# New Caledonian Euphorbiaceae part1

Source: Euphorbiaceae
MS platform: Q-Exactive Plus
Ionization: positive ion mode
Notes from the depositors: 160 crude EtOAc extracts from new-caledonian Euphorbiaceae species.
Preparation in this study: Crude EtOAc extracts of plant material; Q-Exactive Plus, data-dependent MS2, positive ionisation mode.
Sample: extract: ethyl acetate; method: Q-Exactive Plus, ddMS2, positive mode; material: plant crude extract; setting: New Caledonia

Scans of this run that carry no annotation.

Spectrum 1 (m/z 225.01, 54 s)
55.935	107
61.011	213
62.019	999
64.015	101
71.930	156
72.938	90
90.948	124
137.012	204
146.996	106
150.951	80
155.022	106
165.007	816
166.007	110
183.017	122

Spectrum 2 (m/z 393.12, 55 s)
57.071	57
79.022	999
85.029	27
135.044	80
149.023	279
150.026	154

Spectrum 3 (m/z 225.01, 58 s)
55.935	117
61.011	189
62.019	955
64.015	82
71.930	180
72.938	84
90.948	121
118.925	83
137.012	252
146.996	108
155.022	134
165.007	999
166.007	124
183.017	134

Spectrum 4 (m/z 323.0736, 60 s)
61.012	52
161.021	236
185.042	999
186.046	41
197.909	36
228.929	230
230.907	39
244.973	37
245.932	223
246.939	222
263.942	199
281.181	31
310.759	44
323.071	174

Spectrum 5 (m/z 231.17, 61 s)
55.055	45
83.049	22
85.980	276
101.060	33
114.092	999
115.095	46
131.118	202
213.160	124
214.143	55

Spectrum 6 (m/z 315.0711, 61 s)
85.029	372
153.018	709
167.034	999
177.018	390
181.013	344
191.034	547
195.029	343
205.049	261
207.029	393
215.033	242
219.029	660
221.045	262
233.045	412
249.039	409

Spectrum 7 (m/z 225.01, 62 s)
55.935	117
61.011	160
62.019	979
64.015	79
71.930	166
72.938	86
90.948	132
118.925	73
137.012	282
146.996	148
155.022	128
165.007	999
166.008	107
183.017	160

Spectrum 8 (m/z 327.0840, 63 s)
56.940	42
61.011	73
89.060	86
132.054	100
174.029	530
175.036	198
176.045	53
180.962	37
205.949	47
212.977	51
327.083	999

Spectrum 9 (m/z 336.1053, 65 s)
61.011	43
62.019	29
65.073	156
150.950	29
152.949	25
168.961	26
174.052	999
175.056	33
178.946	29
225.885	61
248.879	37
312.807	30
316.105	27
336.105	854

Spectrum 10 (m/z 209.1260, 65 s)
61.011	97
79.022	117
79.055	42
81.070	328
134.920	170
145.068	253
152.930	130
167.954	241
168.917	46
185.927	257
185.964	428
186.928	198
203.938	923
209.126	999

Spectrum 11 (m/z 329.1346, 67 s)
61.029	40
69.034	36
85.029	346
89.060	29
91.039	29
95.049	23
97.029	86
123.044	320
127.039	91
132.044	999
133.048	55
145.049	73

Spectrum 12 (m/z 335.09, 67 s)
123.044	84
145.026	999
146.029	125
172.037	42
174.053	34
185.042	393
186.045	38
191.954	21
212.052	27
335.093	177

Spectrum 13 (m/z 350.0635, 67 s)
98.976	773
110.975	111
116.986	365
158.997	280
177.007	120
205.029	299
219.017	340
223.039	665
237.028	309
247.039	999
248.044	107
289.049	130
301.048	309
331.058	138

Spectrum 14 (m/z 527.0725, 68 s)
123.044	397
169.966	96
185.961	82
187.977	84
209.961	72
215.971	118
234.990	172
275.993	999
276.999	210
288.999	75
290.008	63
339.016	66
349.024	82
378.025	90

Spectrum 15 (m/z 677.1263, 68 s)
123.044	307
132.044	169
174.969	116
186.969	113
194.974	127
198.969	81
216.979	194
234.990	999
236.984	139
248.984	104
275.993	400
277.000	325
339.016	780
379.032	101

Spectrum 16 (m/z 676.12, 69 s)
123.044	517
132.044	275
174.969	109
215.972	112
216.979	197
234.990	999
236.984	175
248.985	111
275.992	781
277.000	382
289.001	114
339.016	825
378.025	119
379.033	117

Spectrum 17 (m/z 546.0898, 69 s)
123.044	262
174.968	192
194.974	52
216.979	109
233.983	50
234.990	469
236.984	120
246.992	44
248.984	104
275.992	178
276.998	128
339.016	999
340.019	98
366.025	49

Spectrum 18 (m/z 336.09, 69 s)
145.025	999
146.029	650
185.042	719
186.045	222
217.759	148

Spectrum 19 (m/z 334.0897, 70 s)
60.999	37
86.079	45
142.904	42
145.026	535
172.038	152
185.043	255
236.084	45
334.089	999

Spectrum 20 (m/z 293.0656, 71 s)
85.029	320
159.044	287
173.060	498
177.055	225
191.070	339
193.049	613
201.055	523
205.049	300
216.042	224
219.065	999
221.044	692
229.049	515
247.060	902
275.055	379

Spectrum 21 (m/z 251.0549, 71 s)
119.049	48
147.044	142
149.060	57
161.060	46
175.039	58
177.055	394
178.058	33
191.034	85
192.042	118
205.050	999
206.053	103
219.029	73
233.044	574
234.048	57

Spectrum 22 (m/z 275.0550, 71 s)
159.044	586
173.060	520
187.039	388
191.070	327
201.055	471
205.049	490
216.041	214
219.065	999
229.049	383
232.037	196
233.044	637
247.060	628
260.032	236
275.055	513

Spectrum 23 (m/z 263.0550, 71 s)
147.044	287
161.059	128
174.031	169
175.039	209
179.070	120
189.054	354
193.049	147
195.029	999
202.026	135
207.065	268
217.049	311
235.060	328
245.044	462
263.055	128

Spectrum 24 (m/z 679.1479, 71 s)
73.003	23
120.089	23
309.045	201
351.068	999
352.072	90

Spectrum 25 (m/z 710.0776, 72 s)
221.044	238
280.974	100
281.982	103
321.977	999
322.984	837
333.977	417
334.984	389
400.009	206
401.018	142
418.019	984
441.997	204
454.969	145
469.993	629
470.998	117

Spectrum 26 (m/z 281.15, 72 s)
147.044	49
153.100	208
175.039	55
179.034	39
179.070	32
189.055	58
193.049	61
197.045	164
205.049	29
207.065	112
235.060	139
245.044	74
263.055	67
281.147	999

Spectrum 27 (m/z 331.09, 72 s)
64.015	825
85.029	502
181.049	758
182.053	999
192.038	389
198.048	533
205.049	415
206.053	733
210.048	364
220.068	533
222.048	500
234.048	738
248.063	490
264.059	402

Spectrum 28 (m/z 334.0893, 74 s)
67.033	62
145.026	999
167.119	58
185.042	284
280.832	73
334.089	497

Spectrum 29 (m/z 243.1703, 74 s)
85.065	389
113.060	288
114.091	999
115.095	51
131.118	142
208.133	35

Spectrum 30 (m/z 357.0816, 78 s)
85.029	657
167.034	806
177.018	579
183.028	343
191.034	694
195.029	707
205.049	650
207.028	424
219.029	999
233.044	855
237.039	358
243.029	414
249.039	375
261.039	819

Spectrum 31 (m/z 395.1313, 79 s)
63.938	72
63.941	400
64.089	26
82.985	27
98.975	45
179.227	28
185.042	162
232.048	54
232.070	999
233.077	358
327.331	29
364.113	45
385.082	30
395.130	330

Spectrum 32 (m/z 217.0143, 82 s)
61.011	116
139.000	52
157.011	999
199.004	21
217.014	44

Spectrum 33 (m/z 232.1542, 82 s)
55.055	41
69.070	33
96.081	44
97.065	20
101.060	40
114.091	999
115.076	37
115.095	58
132.102	191
214.143	250
215.147	32

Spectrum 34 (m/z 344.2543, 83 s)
55.055	21
89.060	109
96.081	68
114.091	999
115.095	35
131.118	183
133.086	32
214.144	26
227.175	334
228.159	129
228.179	31
244.202	125
326.243	162
327.226	112

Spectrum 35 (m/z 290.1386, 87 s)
172.076	56
202.086	680
203.089	23
216.101	96
222.091	26
230.117	999
231.121	119
232.096	30
244.134	205
254.117	57
260.127	25
272.128	469
273.130	66
290.138	319

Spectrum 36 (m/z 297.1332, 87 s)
71.050	561
79.055	999
81.070	580
97.065	565
109.065	443
113.060	438
121.065	440
125.060	796
127.075	624
137.059	400
147.080	451
153.018	430
193.087	421
215.107	425

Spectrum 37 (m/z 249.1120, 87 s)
79.055	114
131.085	166
133.065	95
145.064	106
147.080	152
157.101	152
159.080	133
175.112	181
185.096	159
203.106	312
205.086	999
206.089	102
231.102	115
249.112	167

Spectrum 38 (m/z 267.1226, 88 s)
79.055	510
81.070	303
95.050	512
97.065	999
107.049	377
123.044	289
125.060	486
145.065	450
157.101	318
175.112	501
185.096	405
203.106	482
231.101	319
249.112	383

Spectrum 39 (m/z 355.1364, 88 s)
69.028	23
103.039	168
155.986	61
225.992	29
268.003	104
318.787	29
328.755	27
337.124	62
355.136	999

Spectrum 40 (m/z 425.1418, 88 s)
63.985	999
106.048	61
220.167	69
293.098	333
323.777	92

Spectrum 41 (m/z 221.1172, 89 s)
62.019	146
79.055	182
91.055	112
97.065	98
105.070	103
107.049	121
119.086	173
121.065	80
125.060	247
147.117	75
175.112	999
176.115	99
193.963	85
221.117	397

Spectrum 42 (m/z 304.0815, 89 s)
188.071	168
200.070	76
216.065	943
217.069	87
226.050	180
228.065	511
244.060	925
245.066	135
254.044	193
258.076	79
260.091	76
272.055	196
286.070	113
304.081	999

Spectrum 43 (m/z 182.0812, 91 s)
79.055	84
81.070	186
108.081	337
113.964	187
125.060	295
126.055	289
126.091	177
132.959	127
136.076	842
154.086	269
155.975	206
164.070	999
177.956	84
182.081	767

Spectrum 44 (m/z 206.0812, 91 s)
67.055	63
95.049	99
108.081	63
110.060	41
122.096	29
150.091	223
178.086	999
179.089	80
206.081	374

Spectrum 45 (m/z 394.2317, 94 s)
266.184	295
267.187	27
377.206	12
394.231	999

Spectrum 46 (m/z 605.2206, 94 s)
104.899	23
185.041	42
347.108	26
397.125	41
411.141	57
412.145	35
427.134	226
428.143	57
442.157	161
443.167	759
444.168	111
534.809	24
605.220	999

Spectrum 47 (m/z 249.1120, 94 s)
129.070	213
131.085	369
147.080	178
157.065	138
159.080	750
161.096	229
171.080	191
187.075	471
189.091	280
204.078	324
205.085	120
216.078	124
231.101	235
249.112	999

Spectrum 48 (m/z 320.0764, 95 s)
199.063	202
214.049	66
214.086	539
226.050	999
227.052	61
230.081	167
242.045	81
244.060	78
258.076	624
259.078	53
260.053	42
270.039	74
274.071	379
320.075	63

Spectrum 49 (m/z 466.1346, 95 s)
81.034	66
95.049	57
107.049	209
116.029	63
127.039	71
135.044	336
145.106	52
152.071	815
153.018	999
171.028	69
179.151	62
336.203	59
393.306	54
427.743	59

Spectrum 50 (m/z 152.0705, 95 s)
61.011	117
70.942	91
79.055	140
95.049	529
107.049	999
107.960	116
109.065	272
111.044	138
111.081	174
111.969	157
125.060	152
135.044	996
143.034	113
152.070	314

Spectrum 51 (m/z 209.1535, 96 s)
95.050	116
99.044	224
107.086	54
109.065	999
110.068	55
131.086	50
133.101	95
135.080	56
149.096	51
153.091	176
185.928	58
191.143	72
203.938	224
209.153	78

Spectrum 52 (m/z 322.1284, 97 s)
222.077	30
234.077	32
235.047	129
247.084	73
250.071	999
251.074	81
261.100	56
262.107	352
263.110	32
264.087	50
276.122	95
304.118	67
322.129	96

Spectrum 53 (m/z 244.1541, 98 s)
85.065	719
86.068	25
113.060	463
114.063	22
114.091	999
115.095	48
132.102	195
185.006	21

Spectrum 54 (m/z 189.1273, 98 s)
64.012	85
69.034	52
105.070	54
119.086	126
144.947	53
145.101	160
147.080	84
147.117	193
156.093	290
159.117	139
171.117	796
172.120	59
174.104	103
189.127	999

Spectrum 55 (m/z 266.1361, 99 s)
69.034	23
73.047	19
91.058	47
119.086	22
121.028	19
135.080	19
147.080	18
175.076	56
175.112	20
224.948	622
225.954	45
239.146	19
242.959	283
266.136	999

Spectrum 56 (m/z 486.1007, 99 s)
145.026	999
146.029	37
153.018	238
175.000	737
185.042	684
186.045	29
192.003	56
222.085	29
305.120	35
317.084	95
337.052	392
338.056	41
355.063	106
486.100	99

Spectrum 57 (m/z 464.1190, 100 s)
81.034	35
85.029	43
109.029	39
122.060	132
123.044	65
124.039	44
127.039	48
150.055	939
151.058	44
153.018	999
154.021	51
171.029	43
174.055	89
192.065	377

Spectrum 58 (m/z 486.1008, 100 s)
145.026	999
146.029	126
153.018	352
175.000	656
176.004	82
185.042	674
186.045	30
192.003	88
337.053	365
338.057	94
355.064	79
451.103	21
486.101	129

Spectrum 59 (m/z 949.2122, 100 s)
145.026	524
153.018	126
175.000	575
185.042	694
186.046	34
337.053	849
353.048	55
355.064	60
364.065	57
396.167	36
457.279	35
486.101	999
487.103	166
509.168	35

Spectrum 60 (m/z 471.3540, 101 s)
96.081	180
114.091	999
209.165	371
226.192	126
227.175	496
228.159	743
245.186	437
322.249	294
340.260	244
341.243	381
358.270	427
453.345	316
454.338	148
471.355	421
